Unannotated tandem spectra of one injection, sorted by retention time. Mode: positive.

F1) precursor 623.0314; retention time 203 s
-----
291.938|0.18
351.967|0.17
393.962|0.24
413.974|0.25
455.994|0.34
477.990|0.55
540.006|1.00
541.014|0.28
558.018|0.29
623.033|0.59
-----

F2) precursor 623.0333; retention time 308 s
-----
190.846|0.16
247.935|0.19
331.950|0.18
393.970|0.20
475.996|0.24
477.992|0.29
540.005|1.00
541.017|0.16
558.021|0.22
623.030|0.73
-----

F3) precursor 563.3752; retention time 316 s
-----
97.103|0.10
149.010|0.08
184.170|0.08
274.814|0.08
302.838|0.08
388.830|0.09
413.253|0.09
429.678|0.08
554.392|0.09
563.374|1.00
-----

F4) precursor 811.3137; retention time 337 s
-----
184.078|0.03
252.107|0.03
281.234|0.04
383.140|0.04
409.163|0.24
410.168|0.08
425.137|1.00
425.202|0.03
426.140|0.23
427.137|0.14
-----

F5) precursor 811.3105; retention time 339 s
-----
283.130|0.04
345.332|0.03
409.165|0.12
410.165|0.03
425.136|1.00
425.239|0.03
426.139|0.35
427.140|0.15
428.139|0.05
486.153|0.03
-----

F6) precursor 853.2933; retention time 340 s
-----
218.114|0.14
407.142|0.11
409.161|1.00
409.246|0.11
410.170|0.31
411.173|0.14
464.108|0.17
467.118|0.13
577.019|0.13
652.064|0.11
-----

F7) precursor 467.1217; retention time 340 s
-----
105.069|0.12
123.116|0.19
167.976|0.12
184.081|0.12
228.988|0.12
289.112|0.14
371.291|0.14
393.098|0.11
409.163|1.00
410.165|0.16
-----

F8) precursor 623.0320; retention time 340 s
-----
409.160|0.50
410.169|0.27
455.981|0.37
475.986|0.21
477.987|0.27
540.004|0.89
541.002|0.25
558.014|0.27
621.418|0.22
623.034|1.00
-----

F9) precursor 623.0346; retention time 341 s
-----
259.813|0.17
309.950|0.17
351.964|0.24
409.164|0.42
477.984|0.49
540.005|0.69
541.012|0.24
558.018|0.51
621.416|0.20
623.030|1.00
-----

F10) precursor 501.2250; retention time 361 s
-----
120.074|0.13
133.065|0.16
135.116|0.11
202.108|0.20
267.088|0.10
333.162|0.15
409.177|1.00
410.177|0.23
411.179|0.15
412.183|0.11
-----

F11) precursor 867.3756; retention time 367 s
-----
120.089|0.03
268.839|0.03
349.211|0.03
437.194|0.17
438.207|0.04
453.168|1.00
454.172|0.21
455.168|0.16
456.172|0.06
495.384|0.03
-----

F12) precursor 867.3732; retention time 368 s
-----
151.006|0.03
377.990|0.03
398.107|0.03
415.205|0.03
437.188|0.12
438.197|0.03
453.168|1.00
454.172|0.34
455.171|0.12
760.340|0.03
-----

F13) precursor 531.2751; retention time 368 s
-----
95.053|0.05
107.084|0.03
119.086|0.21
120.092|0.05
264.124|0.04
303.121|0.04
437.139|0.04
437.194|1.00
438.200|0.42
439.203|0.09
-----

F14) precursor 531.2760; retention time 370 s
-----
118.089|0.05
119.084|0.12
218.032|0.05
303.119|0.07
350.170|0.04
437.194|1.00
437.256|0.07
438.195|0.43
439.195|0.06
477.141|0.04
-----

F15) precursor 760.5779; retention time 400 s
-----
117.054|0.13
125.105|0.13
146.983|0.12
151.006|0.12
184.073|1.00
204.085|0.12
279.057|0.11
335.223|0.12
418.336|0.11
524.117|0.14
-----

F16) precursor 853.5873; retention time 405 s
-----
104.102|0.17
117.091|0.15
169.134|0.20
175.129|0.15
290.252|0.15
317.201|0.15
443.266|0.16
518.342|0.23
603.428|0.16
853.582|1.00
-----

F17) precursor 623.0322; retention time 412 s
-----
176.094|0.22
268.927|0.19
393.974|0.20
455.990|0.25
477.988|0.49
478.079|0.22
540.003|0.49
540.985|0.25
558.018|0.48
623.030|1.00
-----

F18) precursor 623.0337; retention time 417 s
-----
253.143|0.18
265.272|0.18
283.021|0.27
393.967|0.22
415.974|0.30
477.992|0.41
540.005|0.41
541.000|0.19
558.015|0.25
623.028|1.00
-----

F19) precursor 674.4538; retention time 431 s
-----
119.086|0.20
184.075|0.13
203.129|0.11
242.283|1.00
243.284|0.19
278.185|0.11
291.296|0.10
302.890|0.13
400.721|0.14
438.391|0.11
-----

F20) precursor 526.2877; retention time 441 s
-----
86.096|0.48
104.110|0.19
124.939|0.17
125.000|0.18
167.982|0.26
184.073|1.00
341.294|0.23
465.235|0.88
466.238|0.25
526.289|0.30
-----

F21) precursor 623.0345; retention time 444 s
-----
349.960|0.15
373.957|0.17
393.974|0.22
395.958|0.21
413.974|0.32
415.970|0.23
477.993|0.27
527.293|0.15
540.006|1.00
623.032|0.46
-----

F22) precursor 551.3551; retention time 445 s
-----
89.061|0.17
184.075|0.28
256.233|0.14
271.148|0.16
379.168|0.17
380.171|0.14
443.182|0.14
467.240|0.14
487.539|0.14
551.355|1.00
-----

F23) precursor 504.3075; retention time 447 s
-----
109.103|0.49
111.038|0.45
124.113|0.79
132.991|0.46
136.054|1.00
195.000|0.57
233.164|0.55
247.205|0.88
341.305|0.84
461.262|0.52
-----

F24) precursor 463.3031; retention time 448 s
-----
70.021|0.07
125.007|0.09
127.037|0.09
164.921|0.11
242.068|0.09
259.134|0.12
320.310|0.11
377.182|0.07
387.709|0.09
463.304|1.00
-----

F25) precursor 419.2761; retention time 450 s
-----
86.099|0.16
111.042|0.11
155.076|0.12
197.072|0.14
215.097|0.12
293.130|0.10
361.179|0.13
362.204|0.10
390.210|0.10
419.278|1.00
-----

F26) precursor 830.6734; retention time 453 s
-----
104.104|0.12
107.087|0.14
117.093|0.11
118.093|0.11
184.072|1.00
184.110|0.12
185.077|0.11
282.287|0.11
690.643|0.15
747.023|0.11
-----

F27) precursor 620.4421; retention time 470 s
-----
184.071|0.30
289.946|0.20
356.251|0.23
413.976|0.21
475.989|0.32
481.383|0.29
501.227|0.24
517.991|0.25
540.001|1.00
620.440|0.51
-----

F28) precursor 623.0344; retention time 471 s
-----
184.073|0.39
331.951|0.46
393.967|0.42
481.384|0.51
540.004|0.38
545.408|0.30
558.019|0.45
619.443|0.60
620.440|0.43
623.039|1.00
-----

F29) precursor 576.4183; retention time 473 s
-----
121.086|0.21
135.086|0.25
146.088|0.22
164.924|0.33
279.230|0.23
367.208|0.25
470.343|0.30
488.910|0.20
571.474|0.21
576.418|1.00
-----

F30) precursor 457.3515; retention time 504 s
-----
123.076|0.12
126.047|0.11
137.094|0.21
151.072|0.11
184.072|0.12
201.154|0.11
202.085|0.12
378.318|0.14
438.339|0.12
457.350|1.00
-----

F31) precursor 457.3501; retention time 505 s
-----
80.051|0.11
90.062|0.10
100.079|0.13
158.098|0.13
167.173|0.09
168.078|0.12
181.959|0.10
420.379|0.09
438.334|0.15
457.349|1.00
-----

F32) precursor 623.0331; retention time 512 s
-----
166.164|0.28
184.074|0.44
185.075|0.30
289.991|0.28
368.352|0.26
476.004|0.29
477.988|0.30
540.007|0.81
604.357|0.27
623.030|1.00
-----

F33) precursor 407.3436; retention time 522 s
-----
86.098|0.13
109.103|0.16
125.001|0.22
163.157|0.14
182.087|0.37
183.084|0.13
184.073|0.38
264.268|0.47
283.896|0.16
407.342|1.00
-----

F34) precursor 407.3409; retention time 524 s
-----
125.003|0.15
166.059|0.12
168.979|0.12
182.081|0.14
184.073|0.44
213.038|0.15
264.265|0.22
309.229|0.13
388.355|0.13
407.341|1.00
-----

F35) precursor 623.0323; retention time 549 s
-----
184.073|0.58
206.169|0.34
331.951|0.65
393.975|0.53
477.994|0.48
481.238|0.38
540.010|0.86
541.018|0.36
620.373|0.36
623.031|1.00
-----

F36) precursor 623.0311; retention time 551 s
-----
183.065|0.39
252.277|0.39
264.267|0.70
329.200|0.36
393.965|0.35
415.969|0.48
424.341|0.39
540.005|0.74
620.357|0.43
623.026|1.00
-----

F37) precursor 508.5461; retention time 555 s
-----
102.097|0.19
167.072|0.23
231.219|0.17
242.854|0.22
247.044|0.16
273.092|0.17
284.295|0.18
371.177|0.21
434.259|0.18
508.549|1.00
-----

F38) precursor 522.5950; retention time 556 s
-----
140.108|0.12
184.070|0.12
195.123|0.12
197.119|0.13
301.172|0.12
335.224|0.11
376.371|0.14
480.268|0.18
481.258|0.16
522.596|1.00
-----

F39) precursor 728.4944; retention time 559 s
-----
117.092|0.21
157.107|0.20
184.074|1.00
186.120|0.48
233.176|0.21
302.212|0.15
589.563|0.31
720.494|0.17
725.511|0.18
728.490|0.25
-----

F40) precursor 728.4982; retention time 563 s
-----
117.091|0.13
173.152|0.09
184.074|1.00
184.109|0.09
191.129|0.09
233.174|0.11
337.267|0.09
591.565|0.15
633.412|0.10
728.491|0.14
-----

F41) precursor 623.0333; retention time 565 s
-----
87.047|0.32
455.982|0.29
475.989|0.34
477.984|0.46
511.053|0.31
540.010|0.32
541.003|0.30
558.006|0.51
620.369|0.33
623.036|1.00
-----

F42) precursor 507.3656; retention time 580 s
-----
118.976|0.60
174.071|0.66
209.110|0.62
242.294|0.68
256.263|0.59
284.298|0.96
504.275|0.59
504.521|0.61
505.382|1.00
507.367|0.98
-----

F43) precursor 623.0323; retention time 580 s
-----
87.043|0.35
157.122|0.29
264.268|0.35
311.950|0.30
475.993|0.26
477.985|0.25
540.003|0.90
541.015|0.29
558.018|0.42
623.028|1.00
-----

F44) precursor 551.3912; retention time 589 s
-----
141.119|0.25
168.120|0.29
184.064|0.28
193.121|0.28
265.301|0.31
353.227|0.34
364.258|0.29
381.261|0.44
411.386|0.35
551.389|1.00
-----

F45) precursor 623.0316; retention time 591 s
-----
55.944|0.27
264.271|0.46
264.301|0.26
475.998|0.28
478.002|0.29
540.004|1.00
558.016|0.37
619.437|0.26
620.370|0.33
623.031|0.72
-----

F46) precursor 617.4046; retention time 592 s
-----
87.048|0.55
99.093|0.40
157.121|0.38
180.930|0.39
202.136|0.36
204.085|0.60
297.037|0.37
451.378|0.56
615.581|0.61
617.403|1.00
-----

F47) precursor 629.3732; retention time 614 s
-----
120.970|0.15
213.067|0.11
242.281|0.10
309.236|0.10
390.245|0.11
396.339|0.14
421.272|0.10
626.302|0.10
627.532|0.10
629.371|1.00
-----

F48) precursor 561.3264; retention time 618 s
-----
281.292|0.14
282.280|0.99
299.307|0.29
309.324|0.41
310.311|1.00
327.343|0.18
515.314|0.22
559.386|0.40
559.519|0.34
561.324|0.32
-----

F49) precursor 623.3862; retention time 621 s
-----
264.268|0.34
393.961|0.42
455.204|0.59
455.986|0.36
475.996|0.45
477.994|0.43
511.262|0.86
540.009|1.00
558.022|0.41
620.372|0.39
-----

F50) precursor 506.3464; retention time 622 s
-----
97.024|0.52
123.119|0.95
137.094|0.47
181.115|0.48
277.181|0.57
291.194|0.54
337.236|0.95
371.969|0.53
459.344|1.00
503.287|0.77
-----

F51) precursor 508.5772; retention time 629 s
-----
114.037|0.20
222.092|0.17
256.261|0.26
274.803|0.19
284.296|0.23
372.211|0.19
398.797|0.18
417.226|0.19
492.548|0.19
508.571|1.00
-----

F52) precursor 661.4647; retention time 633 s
-----
109.105|0.08
195.098|0.10
203.132|0.07
264.260|0.13
405.226|0.19
467.375|0.08
489.353|0.19
491.363|0.08
659.375|0.09
661.465|1.00
-----

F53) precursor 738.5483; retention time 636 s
-----
184.073|0.26
203.058|0.12
244.297|0.13
251.126|0.11
577.562|0.11
600.510|0.12
735.450|0.15
736.446|0.15
736.485|0.13
738.549|1.00
-----

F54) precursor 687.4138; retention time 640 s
-----
85.103|0.16
143.107|0.13
193.088|0.13
283.260|0.12
480.424|0.12
627.472|0.13
669.482|0.12
684.210|0.13
685.434|0.13
687.416|1.00
-----

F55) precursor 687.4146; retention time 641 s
-----
102.061|0.13
175.132|0.13
219.177|0.11
227.201|0.11
395.434|0.10
414.255|0.12
496.250|0.12
537.526|0.11
685.435|0.17
687.417|1.00
-----

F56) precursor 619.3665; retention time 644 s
-----
82.956|0.26
264.268|0.42
381.002|0.21
452.237|0.25
551.036|0.24
559.522|0.29
563.022|0.26
567.340|0.28
602.608|0.20
619.365|1.00
-----

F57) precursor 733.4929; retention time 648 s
-----
87.041|0.14
157.117|0.22
184.073|1.00
185.077|0.22
223.885|0.15
339.285|0.13
441.234|0.14
591.495|0.15
591.528|0.24
730.518|0.16
-----

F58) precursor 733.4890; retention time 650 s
-----
153.986|0.13
177.115|0.12
184.073|1.00
216.920|0.11
319.215|0.12
371.233|0.13
589.476|0.11
591.551|0.13
730.514|0.16
731.598|0.15
-----

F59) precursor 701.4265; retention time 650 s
-----
83.085|0.12
161.127|0.14
180.055|0.14
200.123|0.12
333.195|0.14
500.782|0.12
539.367|0.13
561.420|0.12
605.542|0.15
701.429|1.00
-----

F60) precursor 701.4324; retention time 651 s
-----
151.145|0.09
200.117|0.10
206.137|0.08
246.233|0.08
264.271|0.09
645.364|0.09
645.425|0.11
698.442|0.08
699.173|0.08
701.431|1.00
-----

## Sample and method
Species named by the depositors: Homo sapiens
Acquired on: maXis
Preparation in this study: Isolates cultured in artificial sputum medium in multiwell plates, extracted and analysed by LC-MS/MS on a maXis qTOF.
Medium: artificial sputum medium
Material: culture
Dataset: CF Strains ASM Media
Tags: Cystic Fibrosis, isolates, pathogen
